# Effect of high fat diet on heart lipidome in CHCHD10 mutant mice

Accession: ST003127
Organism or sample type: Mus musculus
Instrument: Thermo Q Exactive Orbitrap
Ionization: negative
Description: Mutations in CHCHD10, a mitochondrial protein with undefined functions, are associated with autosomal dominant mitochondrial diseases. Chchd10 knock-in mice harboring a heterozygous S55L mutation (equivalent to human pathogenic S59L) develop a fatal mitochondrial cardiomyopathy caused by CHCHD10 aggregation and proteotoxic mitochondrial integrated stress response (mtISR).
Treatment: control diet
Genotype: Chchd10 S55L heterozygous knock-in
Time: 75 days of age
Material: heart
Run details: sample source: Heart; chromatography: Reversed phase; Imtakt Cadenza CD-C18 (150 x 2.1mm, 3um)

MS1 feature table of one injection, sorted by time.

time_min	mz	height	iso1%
5.48	620.261	8.1e4	-
5.48	518.250	5.0e4	-
5.48	704.242	4.9e4	-
5.52	599.311	6.4e4	-
5.52	207.139	4.6e4	-
5.54	653.302	5.2e5	35
5.54	637.330	1.9e5	32
5.54	267.197	1.2e5	10
5.56	544.266	4.8e5	32
5.56	591.287	1.6e5	29
5.56	701.309	1.3e5	35
5.56	639.278	1.1e5	-
5.56	1008.670	9.6e4	56
5.56	606.236	8.3e4	-
5.56	574.256	7.1e4	-
5.56	387.215	6.2e4	-
5.56	534.237	4.8e4	-
5.56	707.265	4.6e4	-
5.58	504.310	6.0e5	27
5.58	554.302	4.0e5	-
5.58	995.611	2.9e5	47
5.58	1083.664	2.9e5	47
5.58	616.303	2.8e5	37
5.58	694.289	2.0e5	38
5.58	561.257	1.8e5	32
5.58	649.310	1.6e5	-
5.58	1151.652	1.2e5	52
5.58	684.290	1.2e5	36
5.58	496.268	1.1e5	31
5.58	768.293	9.1e4	-
5.58	709.254	8.7e4	-
5.58	1063.600	7.5e4	62
5.58	690.276	7.3e4	-
5.58	752.277	5.9e4	-
5.58	830.264	5.9e4	98
5.58	596.237	5.9e4	-
5.58	560.239	5.8e4	-
5.58	1045.627	5.4e4	-
5.58	1219.637	5.1e4	-
5.58	1080.585	4.7e4	-
5.58	844.518	4.6e4	-
5.60	483.273	2.3e5	25
5.60	612.253	1.3e5	-
5.60	403.231	1.3e5	26
5.60	622.287	1.1e5	42
5.60	411.242	7.2e4	-
5.60	630.342	7.2e4	-
5.60	594.282	6.7e4	-
5.60	552.331	5.6e4	-
5.62	858.533	6.6e4	45
5.64	528.273	3.3e5	34
5.66	526.315	1.7e5	34
5.66	567.288	1.1e5	33
5.68	424.178	1.2e5	23
5.68	520.270	8.3e4	27
5.68	475.175	5.1e4	-
5.68	559.304	4.5e4	32
5.70	362.237	3.8e5	21
5.70	658.335	2.4e5	28
5.70	407.188	1.6e5	22
5.70	607.338	1.5e5	29
5.70	665.293	1.4e5	33
5.70	580.318	7.4e4	-
5.70	726.322	6.6e4	40
5.70	642.319	6.0e4	-
5.70	530.325	5.9e4	-
5.72	682.334	1.8e5	36
5.72	801.985	1.4e5	23
5.72	631.337	1.1e5	27
5.72	623.320	1.0e5	-
5.72	750.321	6.3e4	30
5.72	784.994	5.7e4	-
5.72	604.319	4.6e4	-
5.72	675.326	4.5e4	-
5.74	606.342	1.8e5	-
5.74	417.247	8.7e4	34
5.74	522.284	8.3e4	-
5.75	577.276	1.8e5	33
5.75	337.206	1.1e5	22
5.75	594.266	7.7e4	22
5.75	629.247	6.0e4	-
5.77	643.320	2.2e5	42
5.77	640.363	2.0e5	34
5.77	554.287	9.3e4	31
5.77	504.274	9.3e4	27
5.77	645.265	6.3e4	-
5.79	568.250	1.0e5	-
5.79	307.195	9.2e4	-
5.79	250.145	8.2e4	-
5.81	551.261	2.0e5	27
5.81	593.304	7.9e4	28
5.81	619.248	6.6e4	27
5.81	559.375	4.5e4	31
5.83	552.331	7.0e4	36
5.85	388.253	3.4e5	23
5.85	417.211	5.2e4	35
5.87	570.282	5.9e4	-
5.89	502.295	5.0e5	31
5.89	594.283	2.9e5	34
5.89	243.197	1.6e5	18
5.89	662.270	9.5e4	33
5.89	255.233	7.9e4	19
5.89	444.334	5.0e4	-
5.91	611.273	1.3e5	27
5.91	646.253	4.5e4	-
5.95	608.319	4.0e5	31
5.95	676.306	1.3e5	-
5.95	530.302	1.3e5	-
5.95	480.310	1.3e5	23
5.95	592.304	8.2e4	-
5.95	381.232	6.3e4	-
5.95	558.325	6.3e4	-
5.95	379.156	5.7e4	-
5.95	535.305	5.4e4	40
5.95	670.289	5.0e4	-
5.95	624.293	4.5e4	-
5.97	473.283	2.5e5	30
5.99	620.323	4.7e4	-
5.99	495.267	4.5e4	-
6.01	522.286	1.2e5	32
6.03	616.363	4.1e5	35
6.03	489.278	1.3e5	29
6.03	281.249	1.2e5	18
6.03	470.349	5.7e4	35
6.03	684.350	4.9e4	44
6.07	585.305	2.0e5	33
6.07	554.289	1.2e5	39
6.09	686.304	1.2e5	34
6.09	572.384	8.6e4	-
6.09	488.359	8.5e4	28
6.09	780.265	5.4e4	-
6.09	563.362	4.7e4	-
6.09	779.260	4.6e4	-
6.11	702.322	4.2e5	36
6.11	556.318	4.0e5	-
6.11	574.394	3.8e5	-
6.11	618.318	2.6e5	59
6.11	1087.694	2.6e5	54
6.11	651.326	2.1e5	-
6.11	650.308	1.8e5	-
6.11	696.305	1.7e5	42
6.11	624.308	1.4e5	-
6.11	770.309	1.2e5	-
6.11	764.292	1.2e5	-
6.11	1155.682	1.1e5	-
6.11	718.296	1.1e5	-
6.11	719.312	9.1e4	-
6.11	712.277	8.2e4	-
6.11	787.299	8.1e4	-
6.11	832.280	6.6e4	-
6.11	711.271	6.5e4	-
6.11	649.336	5.9e4	-
6.11	786.283	5.5e4	-
6.13	506.325	6.2e5	31
6.13	714.277	1.1e5	35
6.13	309.171	6.8e4	-
6.13	353.216	4.8e4	-
6.15	1129.667	3.3e5	51
6.15	1078.670	2.1e5	59
6.15	1146.653	1.1e5	-
6.15	1197.656	1.1e5	-
6.15	409.236	1.1e5	-
6.15	615.279	7.4e4	-
6.17	1052.653	4.5e5	70
6.17	670.289	4.1e5	41
6.17	598.289	2.6e5	45
6.17	1120.638	2.6e5	59
6.17	693.997	2.5e5	63
6.17	1025.634	2.3e5	45
6.17	1557.008	1.6e5	70
6.17	299.259	1.4e5	-
6.17	540.663	1.1e5	-
6.17	255.233	1.0e5	-
6.17	1187.612	9.5e4	103
6.17	1135.586	9.1e4	-
6.17	745.297	8.6e4	-
6.17	654.311	8.0e4	-
6.17	243.196	7.9e4	-
6.19	624.291	5.3e5	-
6.19	625.310	3.8e5	32
6.19	1530.994	3.3e5	93
6.19	1171.639	2.9e5	74
6.19	1087.634	2.1e5	73
6.19	685.254	2.1e5	-
6.19	688.261	2.0e5	43
6.19	686.261	1.7e5	-
6.19	1119.627	1.6e5	-
6.19	738.277	1.5e5	48
6.19	820.516	1.3e5	-
6.19	681.410	1.3e5	-
6.19	753.242	1.2e5	-
6.19	584.358	1.2e5	-
6.19	1165.621	1.2e5	27
6.19	834.533	9.1e4	-
6.19	407.220	8.7e4	-
6.19	510.292	8.2e4	-
6.21	660.290	2.4e5	20
6.21	693.296	1.6e5	-
6.21	1093.622	1.3e5	-
6.21	1547.982	1.2e5	67
6.21	584.320	1.1e5	-
6.21	666.276	9.0e4	-
6.21	710.244	7.4e4	-
6.21	822.236	6.7e4	-
6.21	619.340	5.6e4	-
6.21	812.280	4.5e4	-
6.23	744.293	1.6e5	-
6.23	692.280	1.5e5	-
6.23	600.287	8.8e4	-
6.23	806.264	8.5e4	-
6.23	236.105	7.5e4	-
6.23	1239.626	6.9e4	-
6.23	221.154	6.7e4	-
6.23	351.221	6.5e4	-
6.23	306.076	6.2e4	-
6.23	435.252	5.1e4	-
6.25	269.212	2.7e5	21
6.25	325.275	1.2e5	-
6.25	760.267	6.9e4	-
6.25	677.281	5.6e4	-
6.27	1068.722	6.3e5	63
6.27	1153.696	8.1e4	-
6.29	1136.710	2.4e5	65
6.29	1085.712	1.2e5	-
6.29	693.348	1.2e5	-
6.29	1204.698	9.7e4	-
6.31	563.362	5.8e5	27
6.31	1101.782	5.2e5	62
6.31	709.365	4.5e5	29
6.31	625.362	3.3e5	31
6.31	457.278	2.9e5	-
6.31	593.305	2.5e5	28
6.31	703.350	2.2e5	40
6.31	1169.769	2.1e5	60
6.31	657.352	2.1e5	-
6.31	1013.730	2.0e5	44
6.31	658.370	1.9e5	42
6.31	512.361	1.2e5	-
6.31	721.320	1.1e5	-
6.31	771.336	1.0e5	-
6.31	725.340	1.0e5	-
6.31	719.316	1.0e5	-
6.31	554.329	9.5e4	-
6.31	726.354	8.2e4	-
6.31	718.316	7.7e4	-
6.31	699.337	7.5e4	-
6.31	1237.753	6.9e4	-
6.31	589.374	6.8e4	-
6.31	1100.774	6.6e4	-
6.31	1186.756	5.4e4	-
6.31	1081.715	5.3e4	-
6.31	633.347	4.9e4	-
6.31	645.334	4.7e4	-
6.32	1094.738	4.9e5	67
6.32	592.362	4.1e5	38
6.32	484.331	3.2e5	-
6.32	635.337	2.9e5	23
6.32	702.321	2.0e5	-
6.32	1006.686	1.9e5	-
6.32	1162.726	1.9e5	63
6.32	1087.694	1.7e5	48
6.32	631.349	1.6e5	-
6.32	584.339	1.5e5	-
6.32	777.353	1.5e5	-
6.32	640.371	1.3e5	-
6.32	521.282	1.2e5	-
6.32	1118.772	1.1e5	43
6.32	507.327	1.1e5	-
6.32	1230.713	1.1e5	25
6.32	651.324	9.4e4	-
6.32	1111.727	8.2e4	-
6.32	571.378	7.0e4	-
6.32	617.416	6.2e4	-
6.32	1367.978	5.1e4	-
6.32	1084.709	4.8e4	-
6.34	599.320	3.5e5	30
6.34	566.392	8.1e4	-
6.34	764.292	6.3e4	-
6.34	686.305	5.8e4	-
6.34	714.277	5.4e4	-
6.36	548.302	2.6e5	37
6.36	1048.658	1.8e5	45
6.36	458.282	9.9e4	-
6.36	281.248	5.7e4	-
6.36	708.358	5.0e4	-
6.36	562.354	4.8e4	-
6.36	523.278	4.6e4	-
6.38	980.671	5.7e5	53
6.38	973.627	4.5e5	38
6.38	947.611	1.5e5	61
6.38	1041.614	1.3e5	-
6.38	519.267	9.9e4	-
6.38	624.308	7.9e4	-
6.38	1116.644	7.1e4	-
6.38	1065.646	5.4e4	-
6.40	537.256	5.4e5	27
6.40	905.564	4.1e5	40
6.40	927.546	2.1e5	52
6.40	582.236	1.9e5	29
6.40	572.237	1.7e5	-
6.40	656.241	1.4e5	27
6.40	665.360	1.2e5	37
6.40	552.203	8.7e4	33
6.40	255.232	8.5e4	-
6.40	553.230	7.4e4	-
6.40	597.201	6.6e4	-
6.40	578.222	5.7e4	-
6.40	593.207	5.5e4	-
6.42	619.319	4.6e5	32
6.42	588.253	3.9e5	34
6.42	550.256	1.9e5	39
6.42	510.237	1.5e5	-
6.42	536.239	1.5e5	-
6.42	604.228	9.9e4	-
6.42	650.224	8.0e4	-
6.42	605.245	7.3e4	-
6.42	673.231	6.2e4	-
6.42	1012.523	5.9e4	-
6.42	718.212	5.8e4	-
6.42	1015.598	5.3e4	-
6.42	672.214	5.0e4	-
6.42	724.229	4.6e4	-
6.44	640.225	5.3e4	-
6.44	512.234	4.9e4	-
6.46	295.228	2.3e5	23
6.46	395.247	6.6e4	-
6.48	938.624	3.4e5	48
6.48	393.241	1.5e5	-
6.48	608.357	1.2e5	32
6.50	960.606	2.2e5	52
6.50	1013.731	1.5e5	49
6.50	489.277	1.3e5	-
6.50	633.268	1.3e5	-
6.50	638.305	1.3e5	-
6.50	445.278	1.0e5	-
6.50	931.580	9.1e4	-
6.50	490.281	8.2e4	-
6.50	584.358	7.8e4	-
6.50	1028.593	6.5e4	-
6.50	698.249	5.9e4	-
6.50	632.286	5.8e4	-
6.52	583.315	4.0e5	22
6.52	615.296	3.1e5	32
6.52	401.086	3.1e5	26
6.52	543.296	2.7e5	32
6.52	569.297	2.4e5	-
6.52	689.300	2.2e5	30
6.52	1006.687	1.8e5	64
6.52	1061.652	1.6e5	52
6.52	582.342	1.6e5	-
6.52	637.287	1.5e5	-
6.52	626.266	1.3e5	43
6.52	992.658	1.2e5	-
6.52	329.047	1.2e5	-
6.52	1078.640	1.2e5	71
6.52	574.317	1.0e5	-
6.52	630.262	9.5e4	-
6.52	586.290	9.2e4	-
6.52	1091.642	9.0e4	-
6.52	288.292	9.0e4	-
6.52	673.284	7.7e4	-
6.52	757.288	7.1e4	-
6.52	999.642	7.1e4	-
6.52	483.325	6.5e4	-
6.52	1473.967	6.5e4	-
6.52	1480.008	6.5e4	-
6.52	587.292	6.5e4	-
6.52	265.148	6.1e4	-
6.52	695.995	5.5e4	-
6.52	362.875	5.0e4	-
6.52	655.250	4.7e4	-
6.54	447.092	5.2e5	19
6.54	592.362	4.4e5	30
6.54	957.594	3.1e5	49
6.54	605.297	2.0e5	37
6.54	970.677	1.8e5	-
6.54	552.319	1.8e5	-
6.54	1009.638	1.4e5	39
6.54	585.262	1.1e5	40
6.54	611.284	9.4e4	-
6.54	1002.595	9.2e4	-
6.54	439.273	8.9e4	-
6.54	506.289	8.0e4	-
6.54	549.308	7.7e4	-
6.54	705.274	7.0e4	-
6.54	531.347	6.0e4	-
6.54	485.052	5.9e4	138
6.54	619.222	5.7e4	-
6.56	563.272	3.7e5	40
6.56	979.578	1.6e5	61
6.56	1054.608	1.3e5	-
6.56	562.255	1.2e5	-
6.56	1166.990	7.6e4	-
6.56	676.240	7.3e4	-
6.56	682.256	7.1e4	-
6.56	690.004	7.0e4	-
6.56	281.248	7.0e4	-
6.56	1071.597	6.8e4	-
6.56	504.310	6.6e4	-
6.56	650.949	5.8e4	-
